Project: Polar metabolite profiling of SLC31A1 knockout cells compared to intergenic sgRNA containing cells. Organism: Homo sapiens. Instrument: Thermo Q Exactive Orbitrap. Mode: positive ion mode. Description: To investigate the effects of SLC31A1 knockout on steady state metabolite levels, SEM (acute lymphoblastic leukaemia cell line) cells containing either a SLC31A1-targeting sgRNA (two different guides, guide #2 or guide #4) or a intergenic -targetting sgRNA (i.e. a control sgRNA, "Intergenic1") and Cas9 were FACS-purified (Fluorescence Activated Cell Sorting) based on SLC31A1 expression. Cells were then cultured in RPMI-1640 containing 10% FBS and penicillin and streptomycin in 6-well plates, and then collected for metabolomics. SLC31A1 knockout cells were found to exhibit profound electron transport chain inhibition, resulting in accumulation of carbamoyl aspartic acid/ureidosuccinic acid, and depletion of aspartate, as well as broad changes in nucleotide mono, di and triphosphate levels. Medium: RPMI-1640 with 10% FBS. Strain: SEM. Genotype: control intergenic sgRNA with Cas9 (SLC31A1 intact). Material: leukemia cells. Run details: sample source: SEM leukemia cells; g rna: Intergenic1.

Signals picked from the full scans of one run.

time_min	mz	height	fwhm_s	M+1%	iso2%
11.31	129.018	1.8e5	10	-	-
11.31	78.896	1.4e5	13	-	-
11.31	832.085	1.2e5	24	-	-
11.33	621.191	1.1e6	31	73	-
11.33	362.107	1.0e5	10	-	-
11.35	828.756	4.3e5	26	-	-
11.35	280.066	3.0e5	13	-	-
11.35	319.113	2.5e5	10	-	-
11.35	212.081	1.6e5	16	-	-
11.35	165.051	1.3e5	26	-	-
11.35	681.481	1.2e5	57	-	-
11.35	78.865	1.1e5	12	-	-
11.35	78.912	1.1e5	30	-	-
11.36	621.066	5.4e5	34	-	-
11.36	993.102	1.2e5	24	-	-
11.36	262.144	1.1e5	38	-	-
11.38	709.646	1.0e6	36	-	-
11.38	993.304	3.0e5	30	53	-
11.38	302.048	2.1e5	12	-	-
11.38	712.361	1.1e5	8	-	-
11.38	233.124	1.1e5	16	-	-
11.40	621.567	1.1e6	33	-	-
11.40	159.040	5.9e5	10	-	-
11.40	827.753	5.1e5	28	-	-
11.40	247.056	5.1e5	13	-	-
11.40	88.039	4.3e5	10	-	-
11.40	297.060	3.2e5	14	-	-
11.40	175.144	3.2e5	15	-	-
11.40	78.881	1.6e5	26	-	-
11.42	710.505	1.1e6	29	-	-
11.42	95.060	3.3e5	32	-	-
11.42	215.006	2.3e5	10	-	-
11.42	156.027	2.0e5	10	-	-
11.42	116.034	1.5e5	12	-	-
11.42	74.023	1.1e5	9	-	-
11.42	131.045	1.1e5	8	-	-
11.44	289.044	8.2e5	9	-	-
11.44	362.119	4.8e5	12	-	-
11.44	993.704	4.1e5	12	-	-
11.44	249.052	3.7e5	10	-	-
11.44	308.097	3.3e5	17	-	-
11.44	280.043	1.7e5	13	-	-
11.44	305.018	1.2e5	9	-	-
11.46	287.087	2.8e5	10	-	-
11.46	431.102	2.2e5	10	-	-
11.46	993.905	2.2e5	31	-	-
11.46	243.645	1.3e5	15	-	-
11.46	271.043	1.1e5	17	-	-
11.48	434.105	8.7e5	13	9	-
11.48	277.066	4.3e5	12	-	-
11.48	290.050	3.3e5	14	-	-
11.48	375.114	3.0e5	10	-	-
11.48	631.169	2.5e5	8	24	-
11.48	408.160	2.3e5	10	-	-
11.48	158.045	1.7e5	12	-	-
11.48	347.058	1.6e5	35	-	-
11.48	994.106	1.4e5	15	-	-
11.48	475.203	1.4e5	9	-	-
11.50	828.422	1.1e6	35	-	-
11.50	248.076	4.6e5	12	-	-
11.50	538.168	1.8e5	12	-	-
11.50	456.088	1.1e5	9	-	-
11.52	365.068	4.3e5	12	-	-
11.52	484.276	1.9e5	15	-	-
11.52	307.066	1.4e5	13	-	-
11.52	703.783	1.1e5	13	-	-
11.54	993.504	3.3e5	27	-	-
11.54	360.113	1.6e5	13	-	-
11.54	316.066	1.2e5	20	-	-
11.54	312.092	1.2e5	48	-	-
11.54	404.025	1.1e5	10	-	-
11.54	699.641	1.1e5	10	-	-
11.56	710.648	5.1e5	29	-	-
11.56	163.071	1.7e5	104	-	-
11.56	381.042	1.4e5	12	-	-
11.60	161.128	1.1e5	46	-	-
11.62	290.145	2.3e5	12	-	-
11.62	236.124	1.3e5	24	-	-
11.62	281.026	1.2e5	12	-	-
11.64	746.097	2.0e5	14	31	-
11.64	181.013	1.2e5	9	-	-
11.66	260.040	5.0e5	12	-	-
11.66	259.045	1.1e5	27	-	-
11.68	299.037	1.5e5	38	-	-
11.70	288.071	5.6e5	14	13	-
11.71	409.095	1.3e5	13	-	-
11.73	831.751	1.5e5	29	-	-
11.75	323.069	1.7e5	14	37	-
11.75	144.102	1.5e5	53	-	-
11.77	645.129	1.2e5	14	-	-
11.79	250.051	6.7e5	34	-	-
11.79	261.121	3.7e5	25	13	-
11.79	225.050	1.4e5	15	-	-
11.79	211.037	1.3e5	9	-	-
11.81	157.170	3.0e5	70	-	-
11.81	243.965	2.3e5	14	-	-
11.81	235.080	1.8e5	36	-	-
11.81	233.019	1.1e5	8	-	-
11.81	329.048	1.1e5	15	-	-
11.83	146.165	2.2e5	28	-	-
11.83	212.011	1.2e5	19	-	-
11.85	309.165	2.7e5	16	-	-
11.85	245.026	2.2e5	13	-	-
11.85	333.042	1.5e5	16	-	-
11.89	238.038	1.9e5	9	-	-
11.89	364.098	1.3e5	13	-	-
11.89	191.139	1.2e5	20	-	-
11.93	287.037	2.5e5	13	-	-
11.93	310.588	2.0e5	12	-	-
11.93	174.998	1.6e5	11	-	-
11.93	359.058	1.4e5	16	-	-
11.95	613.157	3.4e5	13	25	-
11.95	259.092	1.8e5	14	-	-
11.97	310.087	1.1e6	11	-	-
11.97	619.165	1.1e6	12	25	10
11.97	277.102	4.0e5	13	-	-
11.97	354.102	1.2e5	12	-	-
11.97	641.148	1.2e5	8	-	-
11.97	307.585	1.2e5	11	-	-
11.99	128.034	4.0e5	13	-	-
11.99	247.045	2.6e5	13	-	-
11.99	248.076	2.4e5	11	-	-
11.99	289.066	2.2e5	9	-	-
11.99	454.096	1.2e5	11	-	-
12.01	290.050	1.1e6	12	11	-
12.01	264.071	8.1e5	11	11	-
12.01	250.988	2.1e5	325	-	-
12.01	184.108	1.7e5	43	-	-
12.01	171.029	1.5e5	11	-	-
12.01	338.341	1.3e5	142	-	-
12.01	712.149	1.2e5	8	-	-
12.01	282.081	1.2e5	13	-	-
12.03	217.045	8.2e5	11	-	-
12.03	322.076	7.6e5	12	12	-
12.03	123.040	5.7e5	51	16	-
12.03	228.196	4.5e5	477	-	-
12.03	195.025	2.9e5	11	-	-
12.03	313.175	2.8e5	315	20	-
12.03	212.015	1.4e5	12	-	-
12.03	175.024	1.4e5	14	-	-
12.03	712.077	1.2e5	6	-	-
12.05	506.944	4.3e5	14	30	21
12.05	164.067	4.2e5	360	-	-
12.05	210.061	4.1e5	9	-	-
12.05	193.034	1.9e5	8	-	-
12.05	523.971	1.6e5	15	-	-
12.05	236.051	1.3e5	8	-	-
12.05	167.081	1.3e5	18	-	-
12.05	170.092	1.0e5	41	-	-
12.07	502.002	9.6e5	13	10	-
12.07	547.971	4.4e5	15	28	-
12.07	506.957	3.6e5	15	-	-
12.07	712.006	1.4e5	13	-	-
12.07	188.115	1.1e5	13	-	-
12.07	290.072	1.0e5	12	-	-
12.09	528.940	1.3e5	16	-	-
12.09	185.092	1.2e5	21	-	-
12.12	263.087	9.8e5	11	12	-
12.12	245.076	5.3e5	13	-	-
12.12	444.031	2.3e5	21	-	-
12.12	212.011	1.2e5	11	-	-
12.12	219.050	1.1e5	20	-	-
12.14	249.071	3.1e5	11	-	-
12.18	243.011	2.8e5	11	-	-
12.18	212.081	1.4e5	94	-	-
12.20	333.021	4.1e5	15	-	-
12.20	212.056	2.7e5	13	-	-
12.20	129.018	2.2e5	16	-	-
12.20	398.128	1.3e5	14	-	-
12.22	183.029	5.6e5	15	-	-
12.22	277.055	3.6e5	14	-	-
12.22	194.045	2.0e5	13	-	-
12.24	312.092	5.4e5	15	14	-
12.24	291.082	1.1e5	9	-	-
12.24	164.920	1.1e5	12	-	-
12.26	142.938	1.8e5	11	-	-
12.28	294.081	1.8e5	29	-	-
12.30	160.076	2.2e5	68	-	-
12.30	212.012	1.3e5	21	-	-
12.34	189.160	8.4e5	15	-	-
12.34	377.068	1.7e5	19	-	-
12.34	286.053	1.2e5	13	-	-
12.34	297.056	1.1e5	12	-	-
12.36	483.991	1.1e6	14	12	4
12.36	213.094	1.8e5	13	-	-
12.36	256.042	1.7e5	13	-	-
12.36	236.998	1.5e5	14	-	-
12.36	245.026	1.3e5	12	-	-
12.36	364.202	1.2e5	15	50	-
12.38	505.958	2.9e5	16	-	-
12.38	230.990	2.2e5	12	-	-
12.38	231.011	1.6e5	22	-	-
12.40	212.015	1.2e5	22	-	-
12.42	142.086	1.5e5	229	-	-
12.42	505.974	1.4e5	12	-	-
12.44	112.050	5.1e5	20	-	-
12.48	185.128	1.6e5	22	-	-
12.50	235.092	3.3e5	29	-	-
12.50	369.249	2.6e5	21	30	-
12.50	384.076	1.4e5	13	-	-
12.53	389.032	3.9e5	11	13	-
12.57	301.016	1.1e5	11	-	-
12.59	200.103	1.1e5	35	-	-
12.61	306.093	5.8e5	12	15	-
12.61	344.048	3.5e5	11	-	-
12.63	263.087	3.0e5	11	-	-
12.73	933.665	1.1e5	9	-	-
12.75	70.065	1.0e5	21	-	-
12.77	115.087	5.5e5	18	-	-
12.77	212.106	2.7e5	107	-	-
12.77	236.072	2.0e5	49	-	-
12.79	235.080	3.4e5	60	-	-
12.79	424.101	2.3e5	11	-	-
12.81	316.188	1.3e5	79	-	-
12.81	147.080	1.1e5	229	-	-
12.83	302.989	1.1e5	51	-	-
12.85	284.991	3.6e5	29	-	-
12.85	988.644	2.3e5	9	-	-
12.85	483.972	2.1e5	28	-	-
12.85	304.023	1.7e5	34	-	-
12.85	499.950	1.6e5	27	-	-
12.85	988.822	1.5e5	9	-	-
12.85	243.158	1.2e5	20	-	-
12.87	243.965	1.0e6	33	7	-
12.87	988.525	2.6e5	6	-	-
12.87	464.940	2.3e5	31	22	-
12.87	345.050	2.2e5	34	24	17
12.87	988.703	1.5e5	16	-	-
12.87	988.407	1.3e5	21	-	-
12.87	278.974	1.1e5	32	-	-
12.89	247.166	4.2e5	246	-	-
12.91	320.001	3.0e5	38	-	-
12.91	212.109	1.0e5	48	-	-
12.93	144.102	1.1e6	20	8	-
12.93	259.939	1.6e5	31	-	-
12.93	988.585	1.6e5	9	-	-
12.98	250.051	1.0e6	102	-	-
13.02	988.468	1.3e5	26	-	-
13.02	989.115	1.1e5	13	-	-
13.04	523.997	1.1e6	15	12	-
13.04	545.966	1.5e5	17	40	30
13.04	545.981	1.4e5	14	-	-
13.06	563.976	1.7e5	17	29	-
13.06	586.993	1.5e5	17	32	-
13.08	213.000	2.6e5	9	-	-
13.10	988.646	2.5e5	5	-	-
13.10	152.056	1.6e5	25	-	-
13.12	243.011	1.3e5	13	-	-
13.12	621.317	1.1e5	5	-	-
13.14	175.144	1.2e5	21	-	-
13.16	235.092	1.4e5	26	-	-
13.22	405.026	1.3e5	12	-	-
13.22	219.097	1.1e5	26	-	-
13.28	988.762	1.5e5	12	-	-
13.32	261.121	5.6e5	110	-	-
13.36	714.892	1.3e5	14	-	-
13.38	779.516	1.1e5	14	-	-
13.40	277.094	1.4e5	85	-	-
13.42	279.011	1.0e5	11	-	-
13.46	193.095	1.9e5	36	-	-
13.50	216.632	2.9e5	22	-	-
13.54	714.725	2.7e5	38	-	-
13.58	405.199	1.7e5	94	-	-
13.58	779.699	1.2e5	14	-	-
13.58	226.180	1.2e5	254	-	-
13.64	714.641	2.7e5	26	-	-
13.66	714.390	1.1e5	14	-	-
13.68	714.474	1.6e5	18	95	-
13.68	715.059	1.2e5	20	-	-
13.68	988.645	1.0e5	19	-	-
13.72	714.892	2.0e5	26	-	-
13.74	173.136	1.5e5	475	-	-
13.76	136.100	3.7e5	20	-	-
13.78	90.094	5.8e5	20	-	-
13.78	84.081	2.4e5	20	-	-
13.78	714.558	2.3e5	25	-	-
13.78	714.474	2.1e5	9	101	-
13.78	154.130	1.6e5	17	-	-
13.78	129.102	1.3e5	18	-	-
13.80	366.214	2.7e5	14	-	-
13.80	161.096	2.4e5	244	-	-
13.80	213.094	1.7e5	283	-	-
13.80	212.103	1.7e5	48	-	-
13.80	385.072	1.3e5	13	-	-
13.80	988.586	1.2e5	25	-	-
13.80	176.092	1.2e5	37	-	-
13.80	779.425	1.1e5	26	-	-
13.82	154.124	5.9e5	19	-	-
13.82	366.040	5.2e5	13	13	-
13.82	194.045	4.1e5	11	10	-
13.82	665.128	3.7e5	8	31	-
13.82	476.196	1.4e5	9	-	-
13.82	367.134	1.3e5	11	-	-
13.82	571.120	1.2e5	8	-	-
13.84	276.071	4.8e5	12	15	-
13.84	286.055	3.9e5	12	13	-
13.84	212.056	3.6e5	9	-	-
13.84	137.116	3.2e5	20	-	-
13.84	258.061	2.7e5	12	-	-
13.84	425.139	2.7e5	9	-	-
13.84	212.087	2.3e5	54	-	-
13.84	388.022	1.4e5	14	-	-
13.84	492.182	1.3e5	8	31	-
13.84	407.054	1.1e5	12	-	-
13.96	186.961	1.1e5	11	-	-
14.10	70.065	1.5e5	5	-	-
14.12	72.081	4.7e5	79	-	-
14.12	218.186	4.5e5	80	-	-
14.14	709.932	1.4e5	14	-	-
14.16	199.144	1.4e5	31	-	-
14.16	420.331	1.2e5	352	-	-
14.17	100.087	2.4e5	61	-	-
14.19	234.149	1.0e5	256	-	-
14.21	329.005	3.7e5	832	-	-
14.21	175.108	2.9e5	26	-	-
14.23	146.165	9.6e5	98	9	-
14.23	175.110	8.1e5	12	-	-
14.23	279.159	2.4e5	483	-	-
14.23	710.075	1.0e5	15	-	-
14.25	175.129	3.7e5	25	-	-
14.25	129.139	2.6e5	93	-	-
14.25	175.103	1.5e5	9	-	-
14.27	175.182	3.8e5	14	-	-
14.27	131.101	1.4e5	21	-	-
14.29	116.071	6.7e5	25	6	-
14.29	139.018	2.7e5	388	-	-
14.29	175.131	2.5e5	19	-	-
14.29	234.185	1.4e5	473	-	-
14.31	155.107	3.9e5	481	-	-
14.31	157.108	3.0e5	22	-	-
14.31	185.059	2.2e5	13	-	-
14.31	219.083	2.0e5	18	-	-
14.31	185.141	1.4e5	15	-	-
14.33	185.118	5.3e5	17	-	-
14.33	70.065	5.0e5	25	-	-
14.33	197.101	4.1e5	18	-	-
14.33	386.206	3.4e5	18	18	-
14.33	75.075	3.1e5	9	-	-
14.33	185.116	2.0e5	15	-	-
14.33	160.181	2.0e5	86	-	-
14.35	184.130	9.4e5	25	-	-
14.35	127.098	2.4e5	20	-	-
14.35	253.096	1.9e5	21	-	-
14.35	136.102	1.7e5	11	-	-
14.35	169.134	1.2e5	108	-	-
14.37	138.105	9.5e5	22	5	-
14.37	175.179	3.8e5	14	-	-
14.37	175.056	3.4e5	5	-	-
14.37	277.199	3.2e5	458	-	-
14.37	161.096	2.0e5	8	-	-
14.37	714.725	1.9e5	17	-	-
14.37	396.214	1.7e5	14	-	-
14.39	167.104	8.6e5	24	-	-
14.39	714.641	2.5e5	13	-	-
14.39	109.101	2.2e5	477	-	-
14.39	207.109	2.2e5	18	-	-
14.39	195.088	1.4e5	30	-	-
14.41	175.113	7.7e5	17	-	-
14.41	185.138	2.2e5	24	-	-
14.41	185.196	2.1e5	11	-	-
14.41	73.065	1.7e5	32	-	-
14.41	220.133	1.6e5	459	-	-
14.41	167.116	1.5e5	18	-	-
14.41	185.112	1.2e5	21	-	-
14.43	185.119	5.5e5	21	-	-
14.43	175.058	3.7e5	11	-	-
14.43	122.084	2.3e5	24	-	-
14.43	137.096	1.1e5	132	-	-
14.45	112.087	1.9e5	84	-	-
14.45	175.135	1.1e5	17	-	-
14.47	128.953	5.3e5	49	-	-
14.47	168.138	2.8e5	480	-	-
14.47	185.193	2.1e5	24	-	-
14.47	136.103	1.1e5	9	-	-
14.49	185.120	5.2e5	11	-	-
14.49	779.517	1.2e5	8	-	-
14.51	83.060	1.0e6	195	-	-
14.53	290.269	1.7e5	483	-	-
14.53	252.163	1.6e5	18	-	-
14.59	161.096	2.4e5	203	-	-
14.59	125.038	1.1e5	73	-	-
14.61	714.643	1.9e5	7	-	-
14.61	212.105	1.6e5	20	-	-
14.79	189.135	7.6e5	19	-	-
14.79	145.108	1.4e5	37	-	-
14.93	714.726	1.3e5	14	-	-
15.27	193.095	2.3e5	47	-	-
15.53	262.888	8.6e5	19	-	-
15.55	166.071	2.2e5	19	-	-
15.55	262.050	1.1e5	13	-	-
15.57	342.854	4.1e5	17	-	-
15.57	148.060	2.3e5	24	-	-
15.59	284.870	3.6e5	20	-	-
15.59	364.836	2.0e5	16	-	-
15.59	336.915	1.3e5	31	-	-
15.59	147.080	1.1e5	121	-	-
15.77	417.865	1.6e5	16	-	-
15.81	261.121	6.1e5	169	-	-
15.81	212.106	1.8e5	186	12	-
15.85	277.094	1.4e5	152	-	-
